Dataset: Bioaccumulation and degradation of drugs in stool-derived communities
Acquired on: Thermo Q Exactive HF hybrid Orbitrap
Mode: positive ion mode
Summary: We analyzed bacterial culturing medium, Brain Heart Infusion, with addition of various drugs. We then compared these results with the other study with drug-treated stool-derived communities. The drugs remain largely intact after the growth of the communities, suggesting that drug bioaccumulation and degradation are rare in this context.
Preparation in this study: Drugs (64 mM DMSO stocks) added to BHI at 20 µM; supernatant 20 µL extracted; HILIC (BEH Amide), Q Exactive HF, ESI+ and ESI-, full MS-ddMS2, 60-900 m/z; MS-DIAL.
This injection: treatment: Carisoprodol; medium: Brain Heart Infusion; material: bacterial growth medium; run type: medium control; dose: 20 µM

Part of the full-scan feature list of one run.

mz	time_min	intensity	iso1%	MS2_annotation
214.090	0.34	1.1e8	11
113.964	0.34	3.0e7	2
103.956	0.34	1.6e7	-
114.092	0.34	1.6e7	5
121.966	0.34	1.3e7	-
145.986	0.34	8.2e6	8
105.954	0.34	7.0e6	-
139.963	0.34	5.9e6	-
116.107	0.34	5.5e6	-
123.964	0.34	5.5e6	-
182.985	0.34	1.2e8	-
287.889	0.34	3.0e7	7
159.969	0.34	2.2e7	-
305.899	0.34	1.3e7	6
163.133	0.34	9.3e6	10
118.086	0.34	8.5e6	6
102.128	0.34	5.7e6	-	C6H16N+
359.819	0.34	5.3e6	-
328.915	0.35	2.3e7	10
184.986	0.35	1.6e7	6
139.988	0.35	5.4e6	-
180.990	0.36	7.6e6	-
110.020	0.36	1.7e7	-
385.245	0.38	1.4e7	21	C19H37N4S2+
303.228	0.38	8.5e6	-
459.241	0.40	5.3e6	26
431.209	0.40	6.1e6	23
261.181	0.41	1.3e9	13	Carisoprodol, C12H24N2O4 [M+H]+
176.128	0.41	2.9e8	8
158.118	0.41	1.4e8	8
200.165	0.41	1.2e8	10
306.239	0.41	5.5e7	14	C14H32N3O4+
283.163	0.41	3.5e7	14
97.102	0.41	2.9e7	7	C7H13+
115.112	0.41	2.1e7	8	C7H15O+
361.106	0.41	1.7e7	14
65.294	0.41	1.4e7	-
62.024	0.41	1.2e7	-
65.296	0.41	1.1e7	-
390.321	0.41	5.0e6	20
432.238	0.41	4.8e7	24
110.020	0.41	2.7e7	-
415.211	0.41	1.9e7	30
137.107	0.41	1.6e7	-	C8H13N2+
460.270	0.41	5.6e6	-
123.092	0.42	2.1e7	7	C7H11N2+
211.144	0.43	1.1e8	12
109.076	0.43	9.1e7	7	C6H9N2+
121.068	0.43	2.6e7	5	C5H13OS+
328.915	0.43	2.6e7	11
352.095	0.43	1.5e7	17
287.889	0.43	1.3e7	8
138.995	0.43	1.3e7	4
102.128	0.43	1.0e7	6	C6H16N+
84.081	0.43	7.2e6	-
111.092	0.43	7.0e6	-
167.118	0.43	6.8e6	9
154.990	0.43	6.5e6	-
461.294	0.43	6.3e6	31
180.102	0.43	6.2e6	-
183.989	0.43	5.7e6	-
245.128	0.43	7.8e7	15
197.129	0.43	4.6e7	11
105.037	0.43	1.2e7	-
345.053	0.43	8.8e6	16
265.097	0.43	7.2e6	21
60.045	0.43	6.5e6	-
305.899	0.43	6.2e6	-
144.048	0.44	8.5e6	-
229.101	0.45	2.7e7	11
152.071	0.45	9.4e6	10	C8H10NO2+
156.102	0.45	8.5e6	9	C8H14NO2+
284.139	0.45	5.5e6	-
329.025	0.45	4.9e6	14
132.102	0.45	1.4e7	7
153.102	0.46	1.3e7	9	C8H13N2O+
165.102	0.46	1.2e7	10	C9H13N2O+
338.080	0.46	7.1e6	13
74.097	0.46	6.0e6	-
114.092	0.46	4.9e6	6
142.086	0.47	1.1e7	7
96.045	0.47	7.0e6	-
141.959	0.49	1.2e7	-
139.087	0.50	3.1e7	-	C7H11N2O+
241.155	0.51	1.0e7	14	C12H21N2O3+
125.071	0.51	5.0e6	-	C6H9N2O+
202.144	0.52	6.7e6	12	C10H20NO3+
98.512	0.52	6.5e6	-
139.087	0.52	3.3e7	7	C7H11N2O+
93.037	0.52	1.4e7	3
227.139	0.52	7.1e6	13	C11H19N2O3+
96.045	0.52	5.7e6	-
195.113	0.53	1.1e7	10	C10H15N2O2+
79.022	0.53	1.0e7	-
86.060	0.54	2.1e7	6	C4H8NO+
430.201	0.54	8.9e6	22	C19H32N3O6S+
114.055	0.54	7.2e6	6	C5H8NO2+
98.512	0.54	5.7e6	-
181.097	0.54	5.1e6	11	C9H13N2O2+
100.076	0.55	1.1e8	5
81.017	0.55	1.9e7	-
361.048	0.55	5.2e6	19
219.973	0.56	5.6e7	4
178.946	0.56	1.9e7	-
261.124	0.56	1.4e7	15	C14H17N2O3+
128.514	0.56	5.0e6	-
63.998	0.56	1.1e7	-
79.022	0.57	3.3e9	-
135.499	0.57	5.5e6	-
79.022	0.58	4.8e9	-
81.017	0.59	3.2e8	-
80.021	0.59	5.0e7	4
120.048	0.59	1.2e7	-
254.965	0.59	5.1e6	-
256.960	0.59	7.6e7	-
144.988	0.59	2.5e7	-
258.955	0.59	6.4e6	-
101.003	0.60	5.9e6	-
79.022	0.61	5.4e9	3
157.035	0.61	8.5e8	4	C4H13O2S2+
158.035	0.61	1.5e7	-
61.011	0.61	2.4e7	-
79.022	0.62	5.4e9	3
63.998	0.62	2.7e7	-
82.021	0.63	8.5e6	-
80.021	0.63	4.9e7	-
123.056	0.65	9.2e7	7	Nicotinamide, C6H6N2O [M+H]+
79.022	0.66	4.1e9	-
81.017	0.66	3.1e8	-
183.113	0.66	5.9e6	-	C9H15N2O2+
110.060	0.68	3.7e7	6	C6H8NO+
79.022	0.69	2.6e9	3
167.082	0.69	5.3e6	-	C8H11N2O2+
261.124	0.70	2.4e7	14	cyclo(tyrosyl-prolyl), C14H16N2O3 [M+H]+
199.108	0.70	1.1e7	8
169.097	0.70	6.8e6	14	C8H13N2O2+
218.139	0.70	6.1e6	-	C10H20NO4+
126.055	0.72	9.2e6	7	C6H8NO2+
155.082	0.73	7.8e6	12
86.061	0.73	3.3e7	4	C4H8NO+
146.081	0.73	2.4e7	7	C6H12NO3+
144.982	0.73	6.2e6	-
80.021	0.74	8.2e6	-
79.022	0.75	7.9e8	2
86.061	0.76	2.0e7	-	C4H8NO+
80.025	0.76	1.2e7	-
193.170	0.76	7.6e6	12	C12H21N2+
102.128	0.77	9.1e6	-	C6H16N+
79.022	0.79	3.9e8	-
314.208	0.79	1.3e7	16	C15H28N3O4+
141.959	0.79	8.6e6	-
98.060	0.79	7.4e6	6
110.020	0.79	5.9e6	-
182.985	0.80	3.2e7	5
179.154	0.80	1.5e7	11
132.102	0.80	1.3e7	-	C6H14NO2+
182.129	0.80	7.5e6	11
140.071	0.81	9.3e6	9	C7H10NO2+
213.139	0.83	7.8e6	14	C14H17N2+
165.139	0.85	2.5e7	10	C10H17N2+
191.154	0.85	9.9e6	12	C12H19N2+
124.087	0.85	5.6e6	-	C6H10N3+
293.113	0.86	7.6e6	-
199.123	0.87	1.1e7	14	C13H15N2+
185.092	0.87	8.5e6	8
157.097	0.87	6.8e6	8	C7H13N2O2+
88.113	0.88	5.1e6	-
250.116	0.89	8.0e6	10
79.022	0.90	1.0e8	2
298.097	0.90	8.2e7	11	5'-methylthioadenosine, C11H15N5O3S [M+H]+
228.134	0.91	6.0e7	11	C10H18N3O3+
151.123	0.91	3.6e7	9	C9H15N2+
211.108	0.91	1.3e7	9	C10H15N2O3+
132.102	0.91	1.1e7	-	C6H14NO2+
213.124	0.91	6.3e6	-
243.134	0.95	1.2e7	11	C11H19N2O4+
185.107	0.95	9.4e6	13	C12H13N2+
262.119	0.95	6.1e6	17	C13H16N3O3+
61.040	0.95	5.7e6	-
186.076	0.96	6.5e6	9	C8H12NO4+
242.100	0.98	6.9e6	10
220.118	0.99	6.4e7	10	pantothenic acid, C9H17NO5 [M+H]+
183.092	0.99	7.1e6	-
124.087	1.00	8.1e6	-	C6H10N3+
242.150	1.01	6.9e7	-
199.108	1.01	3.7e7	10	C9H15N2O3+
225.123	1.01	1.4e7	11	C11H17N2O3+
255.006	1.01	5.2e6	8
132.102	1.03	2.2e7	7
264.132	1.03	1.3e7	12
86.097	1.03	6.4e6	-
185.092	1.04	1.4e7	8
175.108	1.04	1.2e7	9
243.154	1.04	6.5e6	-
124.040	1.05	3.6e7	6	C6H6NO2+
411.260	1.05	2.2e7	-	C20H35N4O5+
276.134	1.07	7.3e6	15	C14H18N3O3+
215.139	1.07	5.0e6	12
427.255	1.08	9.5e6	21	C20H35N4O6+
214.119	1.09	1.3e7	9	C9H16N3O3+
330.203	1.09	1.2e7	-	C15H28N3O5+
227.103	1.09	3.9e7	10	C10H15N2O4+
124.087	1.10	8.0e6	-	C6H10N3+
102.128	1.11	1.1e7	7	C6H16N+
140.082	1.11	8.6e6	7	C6H10N3O+
209.092	1.12	8.5e6	11	C10H13N2O3+
150.078	1.13	6.8e6	6
137.107	1.15	2.3e7	-	C8H13N2+
132.102	1.15	1.1e7	-
195.149	1.15	5.4e6	13	C11H19N2O+
178.134	1.15	1.0e7	11	C10H16N3+
170.081	1.17	2.2e7	8	C8H12NO3+
171.076	1.17	6.1e6	6
212.103	1.18	6.6e7	10	C9H14N3O3+
79.022	1.18	5.2e7	-
195.077	1.18	2.5e7	9
226.119	1.18	1.7e7	12	C10H16N3O3+
124.087	1.20	8.0e6	-	C6H10N3+
245.096	1.22	6.8e7	10	C10H17N2O3S+
137.107	1.22	4.0e7	9	C8H13N2+
184.108	1.22	1.2e7	8	C8H14N3O2+
132.102	1.22	1.1e7	-
123.092	1.22	9.6e6	-	C7H11N2+
181.097	1.22	8.4e6	10	C9H13N2O2+
149.107	1.22	9.4e6	10	C9H13N2+
79.022	1.26	4.4e7	-
88.113	1.26	6.4e6	5
111.092	1.26	4.9e6	6	C6H11N2+
124.087	1.27	9.6e6	-	C6H10N3+
228.134	1.27	8.3e6	-	C10H18N3O3+
276.135	1.28	4.2e7	15	C14H18N3O3+
259.108	1.28	5.2e6	10
86.061	1.29	1.0e7	5	C4H8NO+
147.077	1.29	9.6e6	5
206.103	1.30	1.5e7	9	C8H16NO5+
132.102	1.30	1.1e7	-	C6H14NO2+
196.170	1.31	1.9e7	13	C12H22NO+
124.087	1.31	1.0e7	-	C6H10N3+
198.185	1.31	8.0e6	-	C12H24NO+
183.113	1.32	7.6e6	11
124.087	1.35	9.6e6	-
167.118	1.38	6.0e6	-	C9H15N2O+
123.092	1.39	3.1e7	7	C7H11N2+
118.087	1.39	7.9e6	-
124.087	1.39	1.1e7	-
135.092	1.39	8.7e6	8
102.128	1.39	8.0e6	-	C6H16N+
427.255	1.39	6.3e6	24	C20H35N4O6+
227.103	1.41	2.6e7	10
158.081	1.42	3.6e7	7	C7H12NO3+
124.087	1.43	9.5e6	-
234.085	1.46	5.7e6	10	C9H13N3NaO3+
212.103	1.48	6.8e7	10	C9H14N3O3+
195.077	1.48	5.0e6	10	C9H11N2O3+
124.087	1.50	1.0e7	-	C6H10N3+
124.087	1.54	1.0e7	-	C6H10N3+
79.022	1.55	2.4e7	-
184.064	1.56	3.5e7	-	C5H14NO4S+
245.096	1.58	4.1e7	11	C10H17N2O3S+
226.119	1.58	1.6e7	11	C10H16N3O3+
109.076	1.59	2.1e7	6	C6H9N2+
88.112	1.59	1.8e7	5	C5H14N+
124.087	1.59	1.4e7	6	C6H10N3+
79.022	1.59	2.5e7	-
328.187	1.63	1.0e7	15	C15H26N3O5+
243.134	1.63	6.5e7	11
485.261	1.64	9.6e6	26
136.062	1.65	3.9e8	5	C5H6N5+
378.189	1.65	1.0e7	18
153.102	1.65	7.3e6	8	C8H13N2O+
137.065	1.66	2.2e7	2
137.059	1.66	6.7e6	6
105.070	1.67	3.1e7	8	C8H9+
194.165	1.67	7.3e6	14	C11H20N3+
122.097	1.67	2.9e7	8	C8H12N+
186.087	1.68	5.4e6	11	C7H12N3O3+
272.100	1.69	1.4e7	11
137.046	1.69	1.9e8	-
219.080	1.69	1.8e7	8	C8H15N2O3S+
159.028	1.69	5.1e6	-
79.022	1.71	2.8e7	-
138.049	1.71	1.0e7	4
404.143	1.72	3.9e7	15
206.102	1.72	1.3e7	9	C8H16NO5+
268.104	1.73	5.2e8	11
164.082	1.73	3.0e7	8	C8H10N3O+
67.025	1.73	6.1e6	-
114.066	1.73	4.0e8	-	C4H8N3O+
250.105	1.73	1.1e7	9
200.103	1.73	1.1e7	10	C8H14N3O3+
124.087	1.73	1.1e7	-	C6H10N3+
183.077	1.73	6.6e6	10
60.045	1.74	5.8e6	-
269.101	1.74	5.6e6	-
95.061	1.75	1.6e7	-
223.144	1.75	4.9e6	15	C12H19N2O2+
381.163	1.76	5.1e6	16
114.066	1.77	1.4e9	0	C4H8N3O+
227.125	1.77	3.2e8	8	C8H15N6O2+
115.070	1.77	6.3e7	2
228.122	1.77	6.1e6	-
102.128	1.77	1.8e7	5	C6H16N+
115.063	1.77	1.6e7	5
129.102	1.77	1.6e7	6	C6H13N2O+
86.097	1.77	1.1e7	6
117.085	1.77	8.7e6	-
99.092	1.77	7.3e6	-	C5H11N2+
172.119	1.77	6.0e6	-	C6H14N5O+
79.022	1.78	2.0e7	-
84.081	1.78	1.0e7	6	C5H10N+
214.090	1.79	4.2e7	10
104.102	1.79	9.8e6	-
113.164	1.81	1.6e7	6
104.107	1.82	2.5e9	0	C5H14NO [M]+
105.111	1.82	1.4e8	2
167.093	1.84	1.1e7	-
167.118	1.84	5.3e6	12
104.128	1.85	5.6e6	-
139.087	1.85	5.6e6	-	C7H11N2O+
72.081	1.85	5.2e6	-
88.112	1.86	9.3e6	6
409.245	1.86	6.3e6	20	C20H33N4O5+
79.022	1.87	1.7e7	-
194.165	1.88	2.1e7	10	C11H20N3+
140.082	1.88	8.3e6	6
211.119	1.88	7.8e6	10	C9H15N4O2+
153.102	1.88	5.2e6	12	C8H13N2O+
124.087	1.89	1.3e7	7	C6H10N3+
602.265	1.89	6.9e6	36	C29H40N5O7S+
340.187	1.89	6.5e6	15
166.072	1.90	1.5e7	7
277.118	1.90	1.3e7	15
358.270	1.90	9.9e6	18
314.171	1.90	8.2e6	14	C14H24N3O5+
154.072	1.91	1.4e7	6	C5H7N5O [M+H]+
292.129	1.91	1.2e7	16	C14H18N3O4+
156.113	1.91	6.0e6	8	C7H14N3O+
229.118	1.93	8.4e7	11	C10H17N2O4+
279.170	1.93	1.9e7	16
457.230	1.93	1.6e7	23	C20H33N4O8+
85.133	1.93	3.9e7	2
174.113	1.93	8.5e6	8	C8H16NO3+
121.065	1.94	8.7e6	7	C8H9O+
316.129	1.95	2.0e7	-
74.072	1.96	1.7e7	-
183.113	1.96	1.2e7	9
209.129	1.96	8.6e6	13	C11H17N2O2+
255.170	1.98	1.3e7	13	C13H23N2O3+
376.223	1.98	1.3e7	-
70.066	1.98	2.2e7	6
194.165	1.98	1.6e7	11
90.092	1.98	5.0e6	5
74.072	1.99	3.6e7	2
130.098	2.00	2.6e8	0	C5H12N3O+
112.087	2.00	2.8e7	6
344.255	2.00	1.4e7	19
131.101	2.00	1.4e7	-
289.155	2.00	1.0e7	17
211.144	2.00	9.1e6	13
124.087	2.00	6.5e6	-	C6H10N3+
285.135	2.00	4.9e6	20
251.150	2.00	2.9e8	12
496.277	2.00	4.8e7	25	C23H38N5O7+
127.123	2.00	2.0e7	9
84.081	2.00	8.0e6	6	C5H10N+
746.420	2.00	5.3e6	40
308.172	2.02	2.2e7	15
342.239	2.02	1.2e7	17	diprotin A, C17H31N3O4 [M+H]+
317.134	2.02	9.6e6	15	C13H21N2O7+
237.123	2.02	5.7e6	11	C12H17N2O3+
245.186	2.03	1.7e8	13	C12H25N2O3+
112.051	2.03	5.1e7	4
74.061	2.03	2.4e7	4
180.150	2.03	8.1e6	10	C10H18N3+
356.229	2.03	6.3e6	18
197.129	2.03	5.3e6	10	C10H17N2O2+
473.276	2.04	3.0e7	27	C25H37N4O5+
265.155	2.05	7.4e6	16
318.218	2.05	5.7e6	22
889.482	2.06	1.1e7	54
285.135	2.07	2.4e7	15
237.135	2.07	7.7e6	12	C11H17N4O2+
308.172	2.08	1.3e7	14
242.114	2.08	7.0e6	10	C10H16N3O4+
261.091	2.09	1.4e7	11	C10H17N2O4S+
269.107	2.09	1.4e7	11	C11H17N4O2S+
330.239	2.09	7.8e6	18
636.339	2.09	5.2e6	39	C34H46N5O7+
279.170	2.10	2.5e7	15
318.181	2.10	6.0e6	22
505.302	2.10	1.1e7	30
427.292	2.11	2.3e7	23	C21H39N4O5+
137.046	2.11	8.9e6	5
263.142	2.11	7.3e6	11	C11H23N2O3S+
160.133	2.12	2.0e7	9	C8H18NO2+
661.404	2.12	5.8e6	28	C32H53N8O7+
230.114	2.12	5.8e6	-
235.119	2.12	1.3e9	12
469.231	2.12	9.2e6	28	C22H29N8O4+
237.135	2.13	2.6e7	11	C11H17N4O2+
